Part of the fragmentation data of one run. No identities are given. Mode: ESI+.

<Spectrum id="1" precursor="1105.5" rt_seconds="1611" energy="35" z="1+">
<masses>1077.8 1063.6 1050.0 1043.6 928.7 864.9 840.6 818.3 743.4 585.3</masses>
<heights>507 530 324 999 349 379 298 316 459 323</heights>
</Spectrum>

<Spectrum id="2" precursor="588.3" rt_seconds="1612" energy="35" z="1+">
<masses>553.2 500.1 395.0 377.1 359.1 351.0 315.1 249.0 237.2 231.2</masses>
<heights>238 196 999 881 891 189 306 278 140 173</heights>
</Spectrum>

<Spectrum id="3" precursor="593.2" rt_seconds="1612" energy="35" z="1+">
<masses>575.2 549.3 535.3 505.2 491.4 461.3 444.1 317.1 315.1 299.1</masses>
<heights>201 142 999 426 128 134 265 135 268 199</heights>
</Spectrum>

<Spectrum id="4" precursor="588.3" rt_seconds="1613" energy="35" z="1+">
<masses>571.3 545.2 396.0 395.1 378.1 377.1 360.2 359.0 277.1 249.0</masses>
<heights>999 500 608 821 796 555 807 651 310 296</heights>
</Spectrum>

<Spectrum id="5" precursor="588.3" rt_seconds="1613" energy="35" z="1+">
<masses>572.1 397.0 395.9 394.9 379.1 378.1 377.0 361.2 360.2 359.0</masses>
<heights>454 640 678 783 659 600 999 582 460 862</heights>
</Spectrum>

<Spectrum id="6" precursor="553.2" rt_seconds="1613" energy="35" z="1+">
<masses>535.1 489.2 385.3 307.2 305.2 304.5 303.1 277.3 261.2 183.1</masses>
<heights>68 34 41 999 745 47 42 43 60 47</heights>
</Spectrum>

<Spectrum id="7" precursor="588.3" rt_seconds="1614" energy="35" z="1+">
<masses>553.2 500.0 395.1 394.5 377.0 359.0 341.1 315.1 249.1 231.0</masses>
<heights>498 210 999 234 988 916 165 321 269 180</heights>
</Spectrum>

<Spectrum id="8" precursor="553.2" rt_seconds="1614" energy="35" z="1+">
<masses>535.0 385.2 319.3 307.2 305.2 303.2 277.2 261.2 183.1</masses>
<heights>69 32 30 999 805 47 45 73 43</heights>
</Spectrum>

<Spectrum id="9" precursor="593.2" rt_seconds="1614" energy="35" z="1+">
<masses>575.1 549.2 535.3 505.2 491.4 444.1 358.1 317.2 315.2 299.2</masses>
<heights>339 244 999 434 154 265 151 165 293 188</heights>
</Spectrum>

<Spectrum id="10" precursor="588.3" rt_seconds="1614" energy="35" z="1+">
<masses>571.2 545.3 396.0 394.9 378.1 377.1 360.2 359.0 316.2 315.2</masses>
<heights>999 760 742 452 552 496 573 520 249 236</heights>
</Spectrum>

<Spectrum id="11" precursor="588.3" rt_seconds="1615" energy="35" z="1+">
<masses>572.3 397.1 396.1 395.1 379.1 378.0 377.0 361.2 360.1 359.1</masses>
<heights>763 839 595 758 627 563 726 634 544 999</heights>
</Spectrum>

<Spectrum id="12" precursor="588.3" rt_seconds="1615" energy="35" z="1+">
<masses>571.1 553.1 500.0 395.1 377.0 359.0 351.0 315.2 249.0 231.1</masses>
<heights>164 638 201 973 999 731 176 273 261 164</heights>
</Spectrum>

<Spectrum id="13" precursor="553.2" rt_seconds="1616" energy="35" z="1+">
<masses>535.1 385.2 307.1 305.2 303.2 277.3 261.2 183.1</masses>
<heights>73 33 999 768 39 54 66 49</heights>
</Spectrum>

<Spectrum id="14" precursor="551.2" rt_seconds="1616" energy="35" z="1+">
<masses>533.1 515.2 487.3 383.3 317.3 305.2 303.2 275.2 259.2 181.1</masses>
<heights>79 33 36 38 33 999 692 34 37 50</heights>
</Spectrum>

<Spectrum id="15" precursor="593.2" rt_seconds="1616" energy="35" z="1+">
<masses>575.2 549.2 535.3 531.3 505.2 444.1 358.1 317.2 315.2 299.1</masses>
<heights>561 423 999 137 440 262 137 138 300 188</heights>
</Spectrum>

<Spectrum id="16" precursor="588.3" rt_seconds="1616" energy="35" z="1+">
<masses>571.3 545.3 527.2 396.0 394.9 378.1 377.0 360.1 359.1 341.1</masses>
<heights>999 810 203 307 215 312 271 347 230 123</heights>
</Spectrum>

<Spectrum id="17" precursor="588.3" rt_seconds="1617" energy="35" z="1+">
<masses>571.2 553.0 500.1 395.0 377.1 359.1 315.1 275.9 249.0 231.0</masses>
<heights>149 999 133 733 655 694 205 131 210 129</heights>
</Spectrum>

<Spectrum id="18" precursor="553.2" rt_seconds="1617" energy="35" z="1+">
<masses>535.1 489.1 385.2 307.2 306.3 305.2 303.2 277.2 261.2 183.1</masses>
<heights>85 37 38 999 47 799 50 43 72 45</heights>
</Spectrum>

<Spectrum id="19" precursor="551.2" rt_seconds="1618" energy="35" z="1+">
<masses>533.2 487.3 383.2 305.2 303.2 259.1 181.1</masses>
<heights>76 36 34 999 695 44 42</heights>
</Spectrum>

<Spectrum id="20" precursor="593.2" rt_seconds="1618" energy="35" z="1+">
<masses>575.2 549.3 535.3 531.3 505.3 461.2 444.2 317.3 315.2 299.2</masses>
<heights>738 529 999 134 450 148 225 137 286 176</heights>
</Spectrum>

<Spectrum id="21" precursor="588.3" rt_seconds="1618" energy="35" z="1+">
<masses>571.2 545.3 527.3 501.1 396.1 395.0 378.1 377.2 360.1 359.2</masses>
<heights>999 665 201 252 405 291 303 350 451 364</heights>
</Spectrum>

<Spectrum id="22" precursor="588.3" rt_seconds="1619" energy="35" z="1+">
<masses>571.0 553.2 552.5 500.0 395.1 377.1 359.0 315.1 249.1 231.0</masses>
<heights>253 933 282 205 999 648 821 246 216 243</heights>
</Spectrum>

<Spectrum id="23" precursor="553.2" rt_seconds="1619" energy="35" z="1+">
<masses>535.1 385.3 319.3 307.2 306.3 305.1 303.3 277.2 261.2 183.2</masses>
<heights>68 35 34 999 36 754 36 46 60 48</heights>
</Spectrum>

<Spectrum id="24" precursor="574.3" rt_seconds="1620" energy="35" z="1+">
<masses>486.1 424.6 380.9 376.9 368.8 351.0 345.2 327.1 249.0 247.1</masses>
<heights>373 341 498 721 609 999 953 377 932 375</heights>
</Spectrum>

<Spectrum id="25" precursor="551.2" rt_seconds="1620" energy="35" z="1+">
<masses>533.2 507.1 487.2 383.3 345.2 305.2 303.2 275.2 259.1 181.2</masses>
<heights>96 50 35 33 34 999 697 34 43 40</heights>
</Spectrum>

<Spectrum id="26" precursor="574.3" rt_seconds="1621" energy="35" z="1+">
<masses>486.1 424.8 380.9 376.8 368.9 363.0 350.9 345.1 249.0 247.0</masses>
<heights>315 290 400 493 578 281 999 793 832 258</heights>
</Spectrum>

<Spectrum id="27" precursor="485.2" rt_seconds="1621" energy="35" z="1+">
<masses>467.2 449.1 441.5 439.5 438.8 323.0 305.1 303.1 249.1 231.1</masses>
<heights>999 250 282 683 248 246 824 310 363 469</heights>
</Spectrum>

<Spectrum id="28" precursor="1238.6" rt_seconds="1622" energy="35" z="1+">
<masses>1161.2 1075.4 1061.1 939.2 825.1 649.1 643.5 602.8 565.4 457.4</masses>
<heights>403 622 389 396 474 798 484 573 999 744</heights>
</Spectrum>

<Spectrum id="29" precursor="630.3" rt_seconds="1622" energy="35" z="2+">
<masses>1127.4 775.2 757.2 612.1 564.3 542.2 533.3 519.3 498.3 497.4</masses>
<heights>789 400 234 197 999 910 245 666 246 321</heights>
</Spectrum>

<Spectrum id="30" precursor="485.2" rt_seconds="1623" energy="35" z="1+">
<masses>467.3 466.3 439.4 438.8 392.7 322.9 305.1 303.1 248.9 231.0</masses>
<heights>269 199 399 192 163 263 999 490 466 604</heights>
</Spectrum>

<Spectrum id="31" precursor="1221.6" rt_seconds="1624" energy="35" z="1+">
<masses>1221.7 1177.5 1091.3 1090.0 990.0 978.7 978.0 889.9 878.1 778.0</masses>
<heights>115 60 80 999 445 100 202 126 138 123</heights>
</Spectrum>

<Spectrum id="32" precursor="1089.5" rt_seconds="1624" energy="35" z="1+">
<masses>1071.7 1069.5 1045.3 1043.0 1030.1 1004.7 975.5 952.1 927.4 679.6</masses>
<heights>399 292 361 291 497 427 999 578 304 270</heights>
</Spectrum>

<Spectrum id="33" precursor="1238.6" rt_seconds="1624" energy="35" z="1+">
<masses>1071.1 832.3 695.9 678.2 649.2 602.8 567.1 565.4 503.1 457.3</masses>
<heights>446 317 523 278 807 335 325 348 297 999</heights>
</Spectrum>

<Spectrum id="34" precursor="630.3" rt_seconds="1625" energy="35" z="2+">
<masses>1127.3 775.1 757.1 564.3 555.3 542.2 533.3 519.2 498.4 497.3</masses>
<heights>848 339 242 970 223 999 272 698 218 296</heights>
</Spectrum>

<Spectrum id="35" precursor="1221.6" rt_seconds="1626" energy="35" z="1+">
<masses>1157.2 1090.8 1089.9 990.1 979.1 978.0 890.1 878.2 866.1 765.9</masses>
<heights>143 164 999 592 86 229 158 302 80 106</heights>
</Spectrum>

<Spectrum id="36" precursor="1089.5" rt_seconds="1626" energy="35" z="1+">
<masses>1045.8 1043.5 1004.4 958.0 930.4 917.2 914.2 751.8 727.1 707.1</masses>
<heights>999 360 244 384 525 502 369 494 462 595</heights>
</Spectrum>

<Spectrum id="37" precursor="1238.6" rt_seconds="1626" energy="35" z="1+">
<masses>1105.6 1076.6 1075.3 898.1 825.0 695.4 643.4 566.2 565.3 457.3</masses>
<heights>116 181 196 108 115 306 116 142 999 137</heights>
</Spectrum>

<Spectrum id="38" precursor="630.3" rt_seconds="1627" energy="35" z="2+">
<masses>1127.2 849.1 775.2 757.1 564.3 542.2 533.3 519.2 498.3 497.3</masses>
<heights>902 212 431 208 999 792 241 637 260 230</heights>
</Spectrum>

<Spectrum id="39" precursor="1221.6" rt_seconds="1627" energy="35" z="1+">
<masses>1091.2 1090.0 991.1 990.0 977.9 970.1 890.2 878.1 866.3 778.0</masses>
<heights>237 999 114 425 288 103 200 327 141 137</heights>
</Spectrum>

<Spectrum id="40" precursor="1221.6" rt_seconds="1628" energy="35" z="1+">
<masses>1203.4 1177.1 1175.4 1157.4 1090.9 1090.0 990.8 990.0 978.0 878.0</masses>
<heights>158 256 273 175 164 999 227 575 148 350</heights>
</Spectrum>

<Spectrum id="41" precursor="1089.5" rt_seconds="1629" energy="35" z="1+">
<masses>1070.7 1069.5 1045.6 1027.1 1010.4 985.8 805.2 764.3 525.2 501.0</masses>
<heights>241 961 999 242 432 324 511 192 276 199</heights>
</Spectrum>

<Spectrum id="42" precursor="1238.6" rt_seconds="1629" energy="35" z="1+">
<masses>1076.6 1075.5 696.5 695.6 693.5 567.3 566.4 565.3 457.1 433.4</masses>
<heights>69 230 175 495 68 57 144 999 62 64</heights>
</Spectrum>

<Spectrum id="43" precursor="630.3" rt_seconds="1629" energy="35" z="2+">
<masses>1127.4 1126.8 775.0 612.3 564.3 542.3 533.3 519.3 498.3 497.3</masses>
<heights>907 251 467 236 999 941 294 779 292 351</heights>
</Spectrum>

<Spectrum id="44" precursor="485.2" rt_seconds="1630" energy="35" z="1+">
<masses>467.2 465.3 457.3 441.4 439.3 305.1 249.1 237.1 235.0 231.0</masses>
<heights>999 189 197 337 969 247 410 190 194 339</heights>
</Spectrum>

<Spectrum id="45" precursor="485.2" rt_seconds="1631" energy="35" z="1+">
<masses>467.2 466.2 465.3 439.4 421.4 392.8 322.9 305.1 249.0 231.0</masses>
<heights>504 419 339 435 134 274 245 173 999 418</heights>
</Spectrum>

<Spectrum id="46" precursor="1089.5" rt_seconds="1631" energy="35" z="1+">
<masses>1061.7 1059.3 1057.8 1045.7 1044.8 783.9 717.5 679.8 605.0 361.5</masses>
<heights>891 999 282 647 571 313 281 313 286 276</heights>
</Spectrum>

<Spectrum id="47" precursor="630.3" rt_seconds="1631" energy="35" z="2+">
<masses>1127.5 1126.6 564.3 563.6 548.8 542.2 538.6 523.4 519.3 497.5</masses>
<heights>689 424 999 433 339 706 939 424 670 370</heights>
</Spectrum>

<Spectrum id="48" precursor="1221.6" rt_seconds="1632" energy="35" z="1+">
<masses>1221.9 1177.6 1176.6 1090.0 990.0 978.0 889.8 878.1 778.0 767.0</masses>
<heights>401 268 366 999 786 198 137 234 154 100</heights>
</Spectrum>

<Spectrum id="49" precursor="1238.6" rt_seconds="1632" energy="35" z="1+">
<masses>1105.5 1076.7 1075.6 1074.9 696.5 695.4 567.5 566.2 565.3 433.3</masses>
<heights>114 171 376 62 248 572 57 198 999 57</heights>
</Spectrum>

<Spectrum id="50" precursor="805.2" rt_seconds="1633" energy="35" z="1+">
<masses>450.2 449.2 448.3 447.2 357.2 274.2 273.1 271.1</masses>
<heights>79 486 37 84 43 132 999 156</heights>
</Spectrum>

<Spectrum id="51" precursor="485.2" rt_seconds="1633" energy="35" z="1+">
<masses>467.3 466.6 465.2 449.2 447.1 441.4 439.3 399.4 309.2 249.0</masses>
<heights>999 267 464 329 223 602 425 262 276 447</heights>
</Spectrum>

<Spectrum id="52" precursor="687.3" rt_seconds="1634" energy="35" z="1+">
<masses>669.3 667.4 655.3 654.1 635.2 623.2 546.5 545.8 526.2 335.2</masses>
<heights>44 39 999 93 100 35 184 47 237 39</heights>
</Spectrum>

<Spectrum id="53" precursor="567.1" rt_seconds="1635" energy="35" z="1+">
<masses>529.4 319.2 317.2</masses>
<heights>32 999 63</heights>
</Spectrum>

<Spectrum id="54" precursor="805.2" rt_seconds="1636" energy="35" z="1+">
<masses>450.2 449.1 357.3 273.1 271.2</masses>
<heights>32 519 40 999 47</heights>
</Spectrum>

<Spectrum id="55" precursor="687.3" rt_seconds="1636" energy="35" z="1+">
<masses>669.3 667.1 655.4 654.7 643.4 635.3 546.3 526.4 525.7</masses>
<heights>44 55 999 143 45 112 219 181 34</heights>
</Spectrum>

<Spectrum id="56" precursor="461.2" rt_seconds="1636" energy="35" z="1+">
<masses>417.3 375.4</masses>
<heights>999 66</heights>
</Spectrum>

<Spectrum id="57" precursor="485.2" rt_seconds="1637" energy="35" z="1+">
<masses>475.7 469.3 467.3 466.6 465.1 449.3 447.1 441.2 439.3 323.2</masses>
<heights>272 320 999 320 549 328 596 562 425 241</heights>
</Spectrum>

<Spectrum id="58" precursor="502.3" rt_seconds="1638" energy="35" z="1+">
<masses>484.6 483.2 466.9 459.2 457.4 410.9 249.1 248.5 231.1 219.0</masses>
<heights>999 270 149 212 108 349 615 102 110 120</heights>
</Spectrum>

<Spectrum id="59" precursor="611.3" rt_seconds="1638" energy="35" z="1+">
<masses>593.5 592.9 591.0 575.1 567.5 566.8 549.4 525.2 363.2 345.3</masses>
<heights>559 265 191 145 999 100 122 121 122 101</heights>
</Spectrum>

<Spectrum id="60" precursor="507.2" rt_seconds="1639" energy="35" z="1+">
<masses>403.3 402.2 401.2 287.2</masses>
<heights>47 38 999 36</heights>
</Spectrum>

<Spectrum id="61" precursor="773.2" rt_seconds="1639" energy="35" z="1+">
<masses>449.1 273.1 271.2</masses>
<heights>424 999 31</heights>
</Spectrum>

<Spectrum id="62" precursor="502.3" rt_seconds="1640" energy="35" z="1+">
<masses>484.6 483.2 467.0 466.3 411.0 410.1 306.9 248.9 231.0 219.1</masses>
<heights>999 130 169 74 337 129 75 725 114 115</heights>
</Spectrum>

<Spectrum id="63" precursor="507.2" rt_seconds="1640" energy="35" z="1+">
<masses>403.3 401.2 287.1</masses>
<heights>41 999 34</heights>
</Spectrum>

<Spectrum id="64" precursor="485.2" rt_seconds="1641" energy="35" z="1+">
<masses>467.2 449.3 441.3 439.5 425.2 411.0 393.1 366.3 235.1 217.0</masses>
<heights>999 200 280 690 162 227 164 230 217 155</heights>
</Spectrum>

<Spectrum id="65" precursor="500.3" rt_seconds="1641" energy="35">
<masses>483.1 482.4 481.1 468.3 467.7 456.4 455.3 373.4 355.3 249.0</masses>
<heights>273 552 117 999 256 142 110 134 411 127</heights>
</Spectrum>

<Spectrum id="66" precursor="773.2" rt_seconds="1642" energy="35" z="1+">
<masses>449.2 325.1 273.2 271.1</masses>
<heights>438 33 999 49</heights>
</Spectrum>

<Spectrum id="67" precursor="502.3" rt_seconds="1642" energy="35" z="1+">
<masses>484.8 484.0 483.2 469.2 466.9 466.2 459.4 410.8 248.9 219.0</masses>
<heights>999 217 273 106 93 166 107 464 808 162</heights>
</Spectrum>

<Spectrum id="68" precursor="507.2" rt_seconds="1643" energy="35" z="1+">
<masses>403.2 402.2 401.2 287.2</masses>
<heights>46 43 999 39</heights>
</Spectrum>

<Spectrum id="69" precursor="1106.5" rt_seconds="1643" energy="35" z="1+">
<masses>1093.0 1062.3 943.5 930.5 929.4 824.8 696.7 695.4 648.8 457.1</masses>
<heights>649 920 999 633 513 879 426 857 498 859</heights>
</Spectrum>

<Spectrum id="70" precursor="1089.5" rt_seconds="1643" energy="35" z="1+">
<masses>1071.7 1045.5 928.6 879.7 863.4 847.1 800.9 771.5 765.7 689.3</masses>
<heights>563 999 676 767 412 606 393 612 495 602</heights>
</Spectrum>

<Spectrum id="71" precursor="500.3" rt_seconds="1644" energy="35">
<masses>482.7 481.7 468.3 456.4 455.3 439.5 373.2 355.3 249.0 217.0</masses>
<heights>232 117 999 62 37 34 87 143 39 30</heights>
</Spectrum>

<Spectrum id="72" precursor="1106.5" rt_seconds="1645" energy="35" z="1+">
<masses>824.9 780.9 679.0 649.0 615.1 603.1 567.1 503.1 457.2 439.4</masses>
<heights>406 129 155 683 143 193 135 290 999 150</heights>
</Spectrum>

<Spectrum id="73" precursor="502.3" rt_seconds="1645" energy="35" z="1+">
<masses>484.7 483.8 482.4 470.3 458.4 457.4 414.1 410.9 375.0 249.1</masses>
<heights>999 784 220 768 234 217 232 328 179 612</heights>
</Spectrum>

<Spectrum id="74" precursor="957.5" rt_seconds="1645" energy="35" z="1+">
<masses>939.5 925.3 919.5 913.4 811.6 809.7 793.5 775.4 759.6 529.3</masses>
<heights>719 547 286 999 229 231 299 310 282 241</heights>
</Spectrum>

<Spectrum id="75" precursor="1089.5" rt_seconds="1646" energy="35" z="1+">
<masses>1077.9 1071.5 1057.4 1045.5 949.4 895.2 893.7 771.5 755.7 529.1</masses>
<heights>432 453 430 999 284 243 270 334 311 266</heights>
</Spectrum>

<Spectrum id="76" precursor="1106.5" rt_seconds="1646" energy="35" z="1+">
<masses>1063.6 1021.5 993.6 944.6 931.5 874.5 801.7 697.4 641.3 433.3</masses>
<heights>169 59 52 71 108 60 67 999 59 520</heights>
</Spectrum>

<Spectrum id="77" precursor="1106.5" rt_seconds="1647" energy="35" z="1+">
<masses>956.8 824.9 824.2 678.9 649.0 615.1 603.0 567.1 503.1 457.1</masses>
<heights>134 426 126 188 730 147 173 111 331 999</heights>
</Spectrum>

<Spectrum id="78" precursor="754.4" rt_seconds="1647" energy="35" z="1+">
<masses>736.3 410.8 392.9 357.1 339.0 321.2 304.9 303.1 249.0 231.0</masses>
<heights>311 387 456 635 685 982 917 561 511 999</heights>
</Spectrum>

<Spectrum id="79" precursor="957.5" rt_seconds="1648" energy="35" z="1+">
<masses>939.9 936.3 930.3 925.0 913.9 895.6 849.8 795.6 758.9 414.7</masses>
<heights>999 595 551 740 629 719 438 822 724 486</heights>
</Spectrum>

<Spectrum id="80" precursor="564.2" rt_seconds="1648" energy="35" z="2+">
<masses>699.3 643.2 625.1 555.3 546.2 542.2 498.2 476.2 467.2 410.3</masses>
<heights>62 68 109 144 116 54 999 480 153 96</heights>
</Spectrum>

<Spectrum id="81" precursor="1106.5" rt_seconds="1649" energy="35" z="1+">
<masses>824.9 780.8 678.9 649.3 648.7 615.2 612.8 603.0 503.1 457.2</masses>
<heights>500 151 282 697 176 158 144 196 337 999</heights>
</Spectrum>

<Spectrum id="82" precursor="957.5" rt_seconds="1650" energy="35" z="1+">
<masses>939.3 937.7 926.4 913.6 897.7 841.3 777.9 747.5 481.3 479.7</masses>
<heights>327 600 413 999 272 410 318 301 273 265</heights>
</Spectrum>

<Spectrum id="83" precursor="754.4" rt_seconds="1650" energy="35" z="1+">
<masses>410.8 393.1 357.1 339.0 321.0 305.2 304.6 303.1 249.0 231.0</masses>
<heights>458 433 710 829 951 662 282 503 572 999</heights>
</Spectrum>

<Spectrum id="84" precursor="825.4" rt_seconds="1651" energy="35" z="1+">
<masses>807.3 793.2 781.3 693.4 691.6 671.4 663.8 627.7 547.2 523.2</masses>
<heights>999 472 915 184 178 160 215 173 168 221</heights>
</Spectrum>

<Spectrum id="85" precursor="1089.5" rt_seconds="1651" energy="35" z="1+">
<masses>1071.1 1062.6 1045.4 880.4 839.7 803.1 795.7 780.7 556.9 385.0</masses>
<heights>420 270 999 472 444 320 279 236 318 331</heights>
</Spectrum>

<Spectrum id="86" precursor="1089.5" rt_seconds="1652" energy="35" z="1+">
<masses>1071.4 1070.3 1060.7 712.8 649.2 630.6 613.3 569.3 455.2 437.3</masses>
<heights>294 345 508 300 364 442 398 300 999 868</heights>
</Spectrum>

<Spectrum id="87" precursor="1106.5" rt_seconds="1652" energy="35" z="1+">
<masses>1088.7 1078.9 1077.7 1061.8 930.6 888.6 696.4 695.5 621.6 433.4</masses>
<heights>392 118 109 109 133 300 294 999 98 267</heights>
</Spectrum>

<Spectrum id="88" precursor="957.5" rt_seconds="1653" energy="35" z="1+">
<masses>939.3 937.4 913.4 891.6 784.3 781.5 740.4 733.2 612.3 443.4</masses>
<heights>999 309 906 286 354 429 649 318 283 529</heights>
</Spectrum>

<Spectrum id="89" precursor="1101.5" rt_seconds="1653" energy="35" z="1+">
<masses>1073.4 1057.6 1054.7 1053.8 1019.3 956.1 799.5 691.4 622.3 563.4</masses>
<heights>776 794 891 999 538 465 574 626 856 612</heights>
</Spectrum>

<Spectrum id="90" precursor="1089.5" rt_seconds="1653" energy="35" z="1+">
<masses>1072.4 1071.5 1047.1 1026.6 969.1 954.1 928.4 914.7 873.8 822.5</masses>
<heights>999 476 323 325 229 426 324 239 233 320</heights>
</Spectrum>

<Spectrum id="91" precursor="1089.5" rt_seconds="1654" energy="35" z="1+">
<masses>951.0 907.0 890.2 795.3 648.9 631.3 613.3 610.9 455.4 437.3</masses>
<heights>492 679 473 776 942 629 779 515 715 999</heights>
</Spectrum>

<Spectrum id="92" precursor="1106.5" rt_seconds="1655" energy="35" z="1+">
<masses>1088.3 1074.8 944.3 929.7 824.8 782.9 696.6 695.5 694.5 433.3</masses>
<heights>68 86 114 59 64 69 270 999 149 128</heights>
</Spectrum>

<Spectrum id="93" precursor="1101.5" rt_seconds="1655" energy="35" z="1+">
<masses>1074.3 1073.7 1057.5 1055.4 1054.6 1053.7 1024.7 1015.5 918.0 563.6</masses>
<heights>421 750 497 560 999 630 930 503 419 433</heights>
</Spectrum>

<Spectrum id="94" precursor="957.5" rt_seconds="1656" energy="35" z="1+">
<masses>939.5 921.5 913.1 884.3 825.5 781.1 777.3 686.8 679.5 547.3</masses>
<heights>927 494 745 999 622 718 467 589 750 509</heights>
</Spectrum>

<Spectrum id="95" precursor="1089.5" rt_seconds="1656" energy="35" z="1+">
<masses>1074.2 1053.9 1046.7 1038.2 1001.7 954.7 947.5 858.3 652.6 456.3</masses>
<heights>272 568 604 258 350 999 268 360 424 228</heights>
</Spectrum>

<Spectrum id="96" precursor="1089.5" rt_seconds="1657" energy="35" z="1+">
<masses>1071.7 1069.8 926.7 824.3 794.7 631.1 613.1 457.3 455.0 437.3</masses>
<heights>563 597 430 558 440 499 801 479 999 571</heights>
</Spectrum>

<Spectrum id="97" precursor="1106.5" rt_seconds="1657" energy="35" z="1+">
<masses>1074.0 944.6 943.6 749.9 696.4 695.4 694.2 557.3 434.5 433.4</masses>
<heights>72 283 319 48 606 999 87 51 96 126</heights>
</Spectrum>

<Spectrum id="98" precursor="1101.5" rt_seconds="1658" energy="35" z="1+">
<masses>1074.3 1054.6 1013.1 948.7 939.3 925.7 818.9 786.2 762.2 691.5</masses>
<heights>400 389 398 613 728 479 579 628 626 999</heights>
</Spectrum>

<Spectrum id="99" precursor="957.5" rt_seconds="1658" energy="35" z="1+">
<masses>939.4 925.1 913.9 911.5 902.5 837.7 779.4 685.2 631.2 412.8</masses>
<heights>835 504 549 575 468 999 436 439 580 519</heights>
</Spectrum>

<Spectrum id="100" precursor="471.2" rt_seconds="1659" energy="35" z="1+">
<masses>453.1 452.4 451.4 435.3 414.9 396.9 381.0 379.2 363.1 222.9</masses>
<heights>999 488 114 205 349 901 395 259 280 322</heights>
</Spectrum>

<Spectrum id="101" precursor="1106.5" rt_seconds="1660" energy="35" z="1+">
<masses>974.5 944.6 943.5 923.4 696.5 695.5 694.8 693.6 434.2 433.3</masses>
<heights>50 568 554 56 687 999 107 50 87 264</heights>
</Spectrum>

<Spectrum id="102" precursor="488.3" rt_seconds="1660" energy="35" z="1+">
<masses>470.9 470.2 453.1 452.2 444.4 443.6 415.0 397.0 380.9 363.0</masses>
<heights>999 219 126 46 46 42 44 65 290 66</heights>
</Spectrum>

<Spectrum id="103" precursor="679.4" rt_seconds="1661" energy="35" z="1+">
<masses>661.4 660.7 647.2 635.4 634.8 557.4 556.2 517.6 503.2 485.0</masses>
<heights>497 373 955 475 209 350 999 151 331 226</heights>
</Spectrum>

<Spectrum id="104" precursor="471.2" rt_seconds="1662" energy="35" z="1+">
<masses>453.1 452.3 415.0 396.9 396.2 380.9 379.1 363.2 223.1 222.4</masses>
<heights>985 247 326 999 188 497 377 345 256 125</heights>
</Spectrum>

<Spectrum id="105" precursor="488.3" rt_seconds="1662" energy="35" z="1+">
<masses>471.1 470.4 452.8 443.4 414.8 397.2 381.0 380.3 363.1 222.9</masses>
<heights>999 367 170 78 56 54 319 33 56 50</heights>
</Spectrum>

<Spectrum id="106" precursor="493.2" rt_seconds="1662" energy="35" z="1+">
<masses>435.3 419.2 405.3 391.3 289.1</masses>
<heights>211 43 222 58 999</heights>
</Spectrum>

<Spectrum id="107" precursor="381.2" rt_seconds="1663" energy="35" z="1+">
<masses>363.2 362.4 345.0 337.2 335.3 293.4 249.0 231.0 133.1 113.1</masses>
<heights>999 182 102 41 58 40 234 107 122 59</heights>
</Spectrum>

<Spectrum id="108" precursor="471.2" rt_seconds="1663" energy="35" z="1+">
<masses>456.4 454.0 440.2 428.4 427.4 415.1 386.4 380.2 368.3 367.0</masses>
<heights>243 999 251 382 183 176 291 158 150 242</heights>
</Spectrum>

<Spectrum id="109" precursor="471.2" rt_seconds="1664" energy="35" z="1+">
<masses>452.9 414.9 414.3 397.0 396.2 380.9 379.1 363.0 345.1 223.0</masses>
<heights>999 244 81 875 177 380 306 327 109 285</heights>
</Spectrum>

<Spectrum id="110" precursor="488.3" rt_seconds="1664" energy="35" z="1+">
<masses>471.0 470.4 452.8 444.3 443.3 414.7 396.9 381.0 380.4 363.0</masses>
<heights>999 479 199 37 97 53 71 296 65 56</heights>
</Spectrum>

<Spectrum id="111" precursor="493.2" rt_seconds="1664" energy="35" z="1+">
<masses>435.2 419.3 405.2 391.3 361.3 289.1 287.2</masses>
<heights>220 44 253 74 35 999 39</heights>
</Spectrum>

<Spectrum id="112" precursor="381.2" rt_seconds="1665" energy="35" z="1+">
<masses>363.3 362.6 361.0 345.0 337.3 249.0 231.1 213.0 133.1 113.2</masses>
<heights>999 433 87 213 56 303 179 96 151 87</heights>
</Spectrum>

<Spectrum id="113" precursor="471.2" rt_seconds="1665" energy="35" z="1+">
<masses>463.1 462.5 454.3 453.6 452.4 440.3 428.4 427.4 398.2 370.5</masses>
<heights>193 303 999 740 399 320 382 260 374 194</heights>
</Spectrum>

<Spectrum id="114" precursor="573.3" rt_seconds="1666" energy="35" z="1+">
<masses>555.1 554.4 553.1 537.3 535.2 325.2 307.3 305.2 287.3 269.3</masses>
<heights>910 240 151 378 135 353 180 999 410 196</heights>
</Spectrum>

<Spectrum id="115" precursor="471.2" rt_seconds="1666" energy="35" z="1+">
<masses>453.1 452.3 427.3 415.0 396.9 381.1 379.2 367.1 363.1 222.9</masses>
<heights>999 332 505 272 820 333 306 147 358 226</heights>
</Spectrum>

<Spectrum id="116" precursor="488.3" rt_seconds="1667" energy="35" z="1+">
<masses>471.0 470.2 453.0 452.4 444.4 443.3 414.8 396.9 380.9 363.1</masses>
<heights>999 190 73 34 35 30 47 54 270 36</heights>
</Spectrum>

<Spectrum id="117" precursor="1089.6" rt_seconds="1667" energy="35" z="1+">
<masses>1071.4 1069.8 1045.3 935.2 928.5 913.4 814.8 717.4 481.0 372.3</masses>
<heights>999 473 927 381 414 924 372 329 485 381</heights>
</Spectrum>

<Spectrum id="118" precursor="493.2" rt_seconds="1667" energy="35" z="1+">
<masses>435.3 419.3 405.3 391.4 362.1 361.2 289.1 287.1</masses>
<heights>261 40 309 86 169 181 999 242</heights>
</Spectrum>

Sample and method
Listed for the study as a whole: Medicago truncatula, blank sample
Instrument: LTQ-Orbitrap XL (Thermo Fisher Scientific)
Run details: organism: Medicago truncatula; tissue: shoot; treatment: 18O-labeled; cultivar: Jemalong A17
Dataset: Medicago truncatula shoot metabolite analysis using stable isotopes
